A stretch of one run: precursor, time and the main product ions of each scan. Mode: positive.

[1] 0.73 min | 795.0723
MZ|height
174.051|259
644.008|999
645.015|180
711.925|55

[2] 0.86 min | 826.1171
MZ|height
188.069|533
189.072|82
205.097|150
621.945|56
622.029|999
623.034|179

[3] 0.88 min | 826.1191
MZ|height
188.069|527
189.074|42
205.098|129
622.030|999
623.034|142

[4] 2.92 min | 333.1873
MZ|height
175.067|74
191.061|87
203.062|141
204.054|76
204.072|91
205.074|141
218.086|89
231.060|160
231.095|168
232.092|80
245.109|836
246.113|116
288.152|342
333.187|999

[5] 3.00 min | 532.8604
MZ|height
84.037|159
110.067|585
129.097|168
166.058|151
172.060|192
181.059|363
189.085|180
195.083|165
199.069|320
215.135|151
217.081|999
225.096|145
245.075|272
253.093|160

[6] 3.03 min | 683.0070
MZ|height
110.071|260
121.027|196
126.052|262
138.054|319
144.064|288
167.033|303
186.073|551
196.062|160
197.043|215
204.084|483
274.090|999
292.099|316
298.173|121
308.170|209

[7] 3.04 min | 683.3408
MZ|height
110.072|369
121.025|298
126.051|479
138.057|221
144.064|331
167.033|394
168.064|214
186.074|453
197.044|413
204.085|670
214.070|280
274.092|999
292.104|256
308.171|428

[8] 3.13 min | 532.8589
MZ|height
102.054|226
110.068|999
155.082|153
181.063|363
189.089|145
199.069|330
217.082|973
218.086|144
225.097|192
235.070|137
236.067|155
245.080|249
253.090|333
256.095|231

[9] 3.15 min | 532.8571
MZ|height
102.052|234
110.069|999
129.101|173
173.091|172
181.060|258
189.086|256
199.071|483
215.139|223
217.080|926
225.092|168
236.070|196
245.076|257
253.093|383
407.165|202

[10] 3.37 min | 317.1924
MZ|height
118.998|42
152.141|36
177.033|42
183.075|68
189.043|52
196.085|36
207.054|123
227.103|35
233.067|141
251.079|135
259.149|48
277.096|145
315.158|100
317.192|999

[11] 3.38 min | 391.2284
MZ|height
110.069|102
129.102|21
130.064|20
225.087|32
382.124|20
389.190|21
389.251|21
391.228|999

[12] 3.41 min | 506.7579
MZ|height
104.051|119
120.076|114
129.100|999
185.092|173
197.127|126
198.118|121
209.086|200
213.084|513
215.139|424
216.133|121
226.119|406
240.135|466
243.130|119
244.127|200

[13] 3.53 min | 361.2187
MZ|height
155.963|18
161.015|18
163.029|17
181.037|29
207.051|37
233.068|39
238.975|18
251.075|51
259.148|21
277.083|50
279.111|17
359.173|70
359.204|44
361.219|999

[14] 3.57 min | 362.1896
MZ|height
339.220|999

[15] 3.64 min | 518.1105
MZ|height
203.034|262
205.028|40
297.057|116
324.065|999
325.066|191
326.063|418
342.074|468
343.072|75
344.077|130
518.106|58

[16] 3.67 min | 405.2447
MZ|height
163.030|27
181.044|18
189.018|16
189.041|34
196.070|16
207.053|32
233.066|40
251.081|43
277.094|26
321.125|25
365.142|17
403.218|75
403.710|20
405.244|999

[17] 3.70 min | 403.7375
MZ|height
219.030|949
219.051|889
230.063|870
232.952|860
233.066|889
245.084|879
381.181|999

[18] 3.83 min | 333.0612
MZ|height
198.079|115
211.085|73
212.094|81
213.099|214
226.070|346
227.075|77
227.119|119
229.100|188
240.086|204
241.095|999
242.098|165
255.109|198
283.108|138
333.064|112

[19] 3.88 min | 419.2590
MZ|height
99.009|30
144.041|29
174.103|29
238.978|41
255.112|30
419.255|999

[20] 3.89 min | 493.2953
MZ|height
89.063|86
205.098|48
222.143|63
339.068|50
357.068|63
439.147|59
491.252|63
493.298|999

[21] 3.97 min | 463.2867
MZ|height
98.977|18
121.082|19
130.076|18
137.058|64
152.101|19
201.048|19
203.067|157
204.068|30
267.174|24
288.160|100
289.158|21
319.109|18
463.286|999

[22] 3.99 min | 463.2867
MZ|height
130.924|12
135.989|11
137.059|52
151.096|27
171.947|12
175.076|11
188.046|11
203.069|258
204.076|15
288.160|213
289.162|12
290.163|18
461.278|22
463.287|999

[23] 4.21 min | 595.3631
MZ|height
314.861|46
343.160|39
344.179|38
345.181|108
469.261|38
470.258|51
489.193|42
595.368|999

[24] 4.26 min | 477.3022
MZ|height
157.091|203
162.113|999
191.054|235
255.129|223
256.958|230
275.039|211
295.195|287
304.087|201
307.000|208
328.018|191

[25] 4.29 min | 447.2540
MZ|height
110.068|53
201.005|45
213.889|46
329.199|58
387.237|270
388.240|60
445.241|61
447.259|999

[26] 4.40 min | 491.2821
MZ|height
112.075|72
141.063|58
163.074|68
169.065|194
197.056|143
221.079|60
229.085|460
230.089|100
314.167|82
316.189|83
431.263|357
432.253|89
489.294|56
491.280|999

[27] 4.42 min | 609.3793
MZ|height
127.087|27
159.092|23
160.084|30
180.100|127
181.102|28
301.151|40
303.166|62
357.178|19
383.244|20
609.383|999

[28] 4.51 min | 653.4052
MZ|height
299.140|50
301.125|131
302.137|67
386.960|49
389.206|51
653.410|999

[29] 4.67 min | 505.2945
MZ|height
85.030|42
445.279|152
446.279|55
505.298|999

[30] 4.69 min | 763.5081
MZ|height
110.069|196
120.080|999
121.081|126
129.100|425
130.063|160
136.073|187
159.089|453
184.072|127
201.088|166
207.112|515
235.106|297
244.096|149
267.149|381
355.196|129

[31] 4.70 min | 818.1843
MZ|height
120.081|999
129.100|266
136.074|209
159.089|254
162.089|96
165.051|112
207.112|396
235.105|249
244.088|100
267.149|420
268.147|169
295.146|159
310.177|106
315.128|117

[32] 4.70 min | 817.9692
MZ|height
110.070|161
120.081|999
129.103|231
133.061|112
159.090|385
207.113|562
227.100|118
233.162|105
235.111|173
244.099|135
267.151|436
268.154|113
295.143|222
315.135|118

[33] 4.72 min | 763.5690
MZ|height
110.069|195
120.079|999
129.101|279
130.063|224
136.074|215
141.069|126
159.092|421
207.111|378
227.101|140
244.088|121
267.149|336
268.149|122
295.144|174
310.171|114

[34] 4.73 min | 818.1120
MZ|height
110.071|210
120.079|999
121.079|201
129.103|351
159.089|300
199.103|175
207.111|408
227.102|196
235.105|402
244.093|278
267.150|638
295.144|260
310.177|189
731.698|194

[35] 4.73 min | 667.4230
MZ|height
120.075|331
129.097|500
160.086|320
187.067|291
205.099|543
207.115|511
233.086|500
272.139|302
291.091|381
314.149|298
315.132|999
333.117|467
443.153|395
458.211|302

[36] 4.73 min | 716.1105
MZ|height
86.096|168
110.070|207
120.078|999
129.103|190
130.063|245
136.076|190
159.090|504
187.071|129
201.119|130
207.110|565
208.117|116
267.146|293
315.126|138
713.440|161

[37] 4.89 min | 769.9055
MZ|height
110.070|144
120.079|500
129.102|224
130.063|143
132.077|91
136.073|104
144.082|96
159.090|383
201.084|87
207.112|999
208.112|116
235.106|321
310.176|119
364.164|125

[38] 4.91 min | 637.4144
MZ|height
84.076|77
130.062|85
159.093|116
181.061|51
207.111|102
235.108|84
299.138|71
313.201|67
325.174|52
337.195|62
342.180|52
430.165|71
475.911|60
637.418|999

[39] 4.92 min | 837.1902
MZ|height
110.070|345
120.080|644
129.100|471
130.064|204
136.073|244
159.090|569
187.144|257
199.104|197
207.113|827
208.114|206
215.136|285
244.088|292
343.206|999
364.171|208

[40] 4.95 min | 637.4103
MZ|height
120.081|151
129.101|65
130.068|41
136.072|83
155.083|53
159.088|69
173.136|47
191.120|39
207.111|94
209.118|39
280.109|43
299.136|63
327.129|45
637.412|999

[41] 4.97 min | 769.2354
MZ|height
110.070|147
120.079|532
129.101|189
130.063|112
136.075|145
144.080|96
159.089|322
162.090|94
187.071|77
207.112|999
208.115|130
235.108|229
244.094|81
310.177|80

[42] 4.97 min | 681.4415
MZ|height
110.069|175
120.079|252
129.101|230
130.064|136
136.076|141
159.089|275
187.072|108
207.111|444
208.114|107
235.109|175
299.143|102
429.161|112
622.032|121
681.439|999

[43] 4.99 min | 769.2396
MZ|height
110.071|162
120.079|734
129.101|233
130.063|110
136.074|153
159.090|293
162.090|142
187.072|125
207.112|999
208.116|189
227.100|92
235.107|299
244.090|92
310.179|98

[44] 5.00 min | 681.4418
MZ|height
110.072|189
115.089|130
120.083|341
130.066|179
136.078|219
159.095|300
162.090|149
207.112|875
235.108|198
240.138|147
299.135|146
315.096|124
333.141|130
681.434|999

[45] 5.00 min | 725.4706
MZ|height
110.072|145
120.078|421
129.100|153
130.064|224
136.071|183
159.088|295
160.092|81
191.111|77
199.105|79
207.110|425
208.114|75
235.104|104
244.087|78
725.470|999

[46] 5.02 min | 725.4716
MZ|height
120.080|265
121.079|87
129.102|132
136.076|119
142.065|84
159.091|268
160.091|110
162.092|122
187.069|92
207.111|612
208.111|87
210.126|111
268.136|96
725.470|999

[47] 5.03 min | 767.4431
MZ|height
110.069|152
120.079|575
129.101|175
130.065|122
136.076|139
141.063|72
159.091|265
162.092|83
207.113|999
208.116|90
235.106|299
310.178|110
355.202|76
364.164|78

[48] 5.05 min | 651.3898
MZ|height
97.102|61
112.086|87
115.086|105
120.078|157
136.063|69
136.076|80
159.090|69
167.084|80
201.089|76
244.091|72
315.134|98
334.161|69
591.379|111
651.391|999

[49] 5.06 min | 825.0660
MZ|height
110.072|158
120.078|599
129.101|275
130.063|150
136.075|170
159.090|287
162.089|140
207.112|999
208.114|168
227.099|112
233.165|79
235.108|357
236.108|77
310.175|106

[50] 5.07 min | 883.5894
MZ|height
120.079|764
121.081|86
129.100|161
136.074|173
159.091|231
171.113|80
187.071|110
201.087|74
207.111|999
208.115|94
235.110|314
267.149|133
295.143|84
310.178|87

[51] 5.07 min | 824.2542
MZ|height
110.070|160
120.080|480
129.101|208
159.091|275
162.089|68
207.112|999
208.115|121
227.105|65
235.109|250
236.110|69
244.091|68
310.177|82
364.159|69
382.178|68

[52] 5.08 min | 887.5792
MZ|height
110.070|94
120.080|444
129.100|150
136.075|110
159.089|147
162.090|89
187.072|90
199.104|76
207.113|999
208.118|126
227.100|99
235.107|322
310.171|92
355.193|78

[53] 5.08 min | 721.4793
MZ|height
110.071|180
112.086|123
120.080|666
129.101|253
130.064|199
136.076|241
155.085|129
159.092|464
162.092|142
173.092|120
207.113|999
208.116|162
227.101|116
235.108|233

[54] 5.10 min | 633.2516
MZ|height
101.105|130
110.071|135
129.103|239
155.078|173
205.097|267
255.111|206
286.141|148
287.104|159
299.138|999
300.110|188
301.118|164
326.114|161
345.148|181
427.146|244

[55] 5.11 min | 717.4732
MZ|height
84.079|133
110.066|129
120.079|999
129.102|319
130.062|208
132.083|117
136.074|214
159.089|492
162.092|118
187.072|105
207.113|590
233.166|136
235.110|129
310.180|138

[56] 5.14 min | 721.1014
MZ|height
103.053|97
110.069|146
120.078|452
129.101|211
130.062|207
136.074|245
159.090|463
162.090|117
173.094|123
201.084|105
207.085|97
207.112|999
208.118|159
235.106|225

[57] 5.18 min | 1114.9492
MZ|height
120.080|286
129.100|458
148.058|315
226.119|270
230.114|999
242.183|275
358.174|712
381.174|256
462.219|796
575.305|556
761.402|800
762.414|269
874.485|716
875.480|302

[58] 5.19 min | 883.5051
MZ|height
110.069|320
120.079|680
129.101|349
130.065|128
136.075|158
159.090|234
184.069|128
199.104|136
207.113|999
208.114|180
235.107|463
293.149|135
355.198|134
382.173|251

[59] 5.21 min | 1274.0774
MZ|height
119.079|223
129.100|270
136.075|139
226.119|269
230.111|999
354.176|284
358.171|875
359.172|163
462.219|430
469.206|163
575.300|293
674.366|141
761.405|385
874.490|261

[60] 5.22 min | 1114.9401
MZ|height
101.070|294
120.079|285
129.100|427
136.074|290
226.117|346
230.112|999
345.139|269
358.171|683
462.217|654
575.301|493
761.406|726
762.407|289
874.492|654
875.487|331

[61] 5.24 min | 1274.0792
MZ|height
129.101|433
226.117|306
230.112|974
231.111|195
354.178|273
358.173|999
373.137|190
462.221|464
469.212|230
575.309|302
576.306|227
674.374|218
761.401|490
874.485|282

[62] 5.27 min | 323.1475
MZ|height
97.103|58
125.092|45
135.040|82
149.020|283
150.031|41
163.037|999
164.042|158
191.020|41

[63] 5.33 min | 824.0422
MZ|height
84.079|150
120.078|740
129.100|331
130.066|106
136.071|223
159.080|208
162.093|180
207.111|999
208.116|176
227.103|105
235.107|417
240.135|116
244.090|113
355.197|105

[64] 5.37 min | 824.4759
MZ|height
110.068|160
120.079|526
121.084|111
129.100|239
130.063|115
136.076|112
159.091|174
162.091|124
199.107|81
207.112|999
208.116|147
235.107|360
244.094|90
310.173|102

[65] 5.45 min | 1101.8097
MZ|height
120.079|345
129.100|137
136.074|454
147.077|249
169.096|172
216.094|169
230.116|183
248.123|742
270.145|158
398.206|296
416.213|999
417.221|344
440.215|337
702.354|206

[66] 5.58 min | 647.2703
MZ|height
190.088|138
207.107|70
255.111|98
271.141|65
299.137|999
300.138|258
301.115|90
301.145|66
327.129|149
329.147|77
441.161|144
442.165|84
443.183|134
647.268|235

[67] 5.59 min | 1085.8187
MZ|height
120.079|333
121.083|216
136.072|468
141.100|155
147.073|181
169.096|423
251.098|164
270.153|244
283.142|184
288.154|999
289.158|258
416.215|360
440.203|334
494.691|155

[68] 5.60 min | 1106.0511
MZ|height
120.080|398
129.101|211
136.072|602
141.098|194
147.075|328
169.097|212
230.113|205
248.120|785
270.140|256
288.151|232
398.190|280
416.209|999
417.212|398
440.211|291

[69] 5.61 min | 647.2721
MZ|height
172.075|47
190.081|73
205.094|53
255.109|82
273.120|45
285.121|42
286.128|50
299.136|999
300.138|156
301.114|44
327.134|106
413.168|61
441.166|87
443.177|45

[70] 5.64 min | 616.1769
MZ|height
255.203|44
295.143|50
496.158|49
499.162|50
557.112|78
557.164|399
558.164|159
614.184|68
616.176|999

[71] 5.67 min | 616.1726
MZ|height
184.066|54
313.150|106
401.012|53
539.996|64
557.164|360
558.168|137
559.156|62
616.177|999

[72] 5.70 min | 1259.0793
MZ|height
120.080|153
136.073|133
147.072|207
211.146|60
248.122|284
270.146|205
283.142|69
398.201|149
416.213|999
417.209|218
440.210|248
702.338|67
797.431|60
815.404|72

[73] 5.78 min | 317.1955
MZ|height
95.048|258
97.062|59
113.058|218
141.052|999
142.053|50
169.047|708
170.051|55

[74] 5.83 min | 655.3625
MZ|height
337.164|384
338.166|97
339.176|999
340.181|150

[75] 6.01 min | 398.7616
MZ|height
87.037|52
95.082|58
136.987|66
163.013|200
184.072|85
216.979|52
221.047|61
313.185|71
319.191|273
321.210|61
337.205|999
338.205|157
339.213|83
355.219|71

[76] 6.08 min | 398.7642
MZ|height
124.999|154
136.995|73
163.012|193
165.050|52
181.023|73
184.073|184
216.975|86
313.206|162
314.209|66
319.194|484
331.211|179
337.204|999
338.207|142
355.214|97

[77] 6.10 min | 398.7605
MZ|height
86.097|118
125.001|76
151.045|67
163.015|235
184.072|204
198.968|63
203.024|59
257.106|66
313.203|95
319.152|69
319.195|413
331.215|81
337.207|999
338.207|190

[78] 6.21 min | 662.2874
MZ|height
184.072|222
190.086|80
229.094|78
255.112|175
271.102|87
297.127|69
298.134|75
313.115|80
313.155|999
314.152|183
315.091|110
315.130|114
341.144|115
662.293|82

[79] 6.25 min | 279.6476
MZ|height
104.107|220
112.990|97
124.999|517
136.928|190
149.012|96
154.941|213
162.947|156
172.955|145
180.955|183
184.073|999
190.965|361
198.966|231
216.978|311
240.100|321

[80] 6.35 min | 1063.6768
MZ|height
104.106|194
184.073|404
502.331|49
520.342|999
521.345|252
522.348|42
526.331|44
542.325|47
544.342|934
545.346|261
546.349|45
1063.680|218

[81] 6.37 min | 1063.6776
MZ|height
104.106|313
184.073|595
483.248|97
502.331|57
520.341|999
521.345|273
522.345|44
526.331|56
542.323|193
543.327|77
544.342|966
545.345|260
546.347|40
1063.679|130

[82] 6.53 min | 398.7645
MZ|height
86.098|75
124.999|118
126.005|41
163.016|207
184.073|137
198.969|41
295.198|54
296.291|43
313.204|80
319.196|418
320.198|74
331.219|105
337.207|999
338.211|178

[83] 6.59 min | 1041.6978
MZ|height
104.106|247
184.074|573
478.334|54
496.345|999
497.348|246
528.352|46
546.363|897
547.366|247
548.368|50
1041.712|104

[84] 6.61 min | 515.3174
MZ|height
104.107|645
105.111|52
146.981|178
163.016|40
184.073|106
216.979|99
240.102|42
313.276|353
415.227|44
449.207|54
459.250|999
467.214|50
478.264|43
478.332|108

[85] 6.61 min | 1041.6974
MZ|height
104.107|475
184.072|999
459.250|163
478.332|66
496.338|955
497.343|239
518.321|320
519.325|98
522.348|122
544.338|317
545.347|64
546.354|865
547.359|252
1041.687|118

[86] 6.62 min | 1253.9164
MZ|height
104.107|64
184.074|999
185.076|52
496.344|407
497.346|117
758.577|321
759.579|141
1253.923|85

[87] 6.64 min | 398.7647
MZ|height
124.995|74
163.016|293
181.027|57
184.076|198
216.978|64
313.211|120
319.197|470
320.205|52
331.216|74
337.207|999
338.206|178
339.226|45
355.223|55

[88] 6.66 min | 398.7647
MZ|height
98.982|42
124.999|105
163.017|246
184.072|240
216.980|57
313.210|86
314.211|47
319.195|338
331.216|86
335.185|43
337.207|999
338.211|133
341.194|46
355.220|44

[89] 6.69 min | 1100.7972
MZ|height
146.982|188
575.508|50
597.493|193
598.493|92
721.484|308
722.489|125
780.559|999
781.566|386
782.568|94

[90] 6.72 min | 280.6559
MZ|height
104.106|362
112.990|222
124.999|203
131.000|150
136.929|169
154.942|133
162.947|227
172.954|155
180.958|205
184.074|999
190.963|212
198.968|251
216.979|320
228.978|178

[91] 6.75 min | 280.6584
MZ|height
104.108|482
112.990|306
125.000|345
131.003|219
136.932|447
149.011|195
162.947|169
163.015|137
172.954|210
180.959|255
184.075|999
190.965|265
198.966|240
216.980|394

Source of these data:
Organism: Homo sapiens
MS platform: maXis
Run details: material: plasma
Dataset: S aureus infection biomarkers
Repository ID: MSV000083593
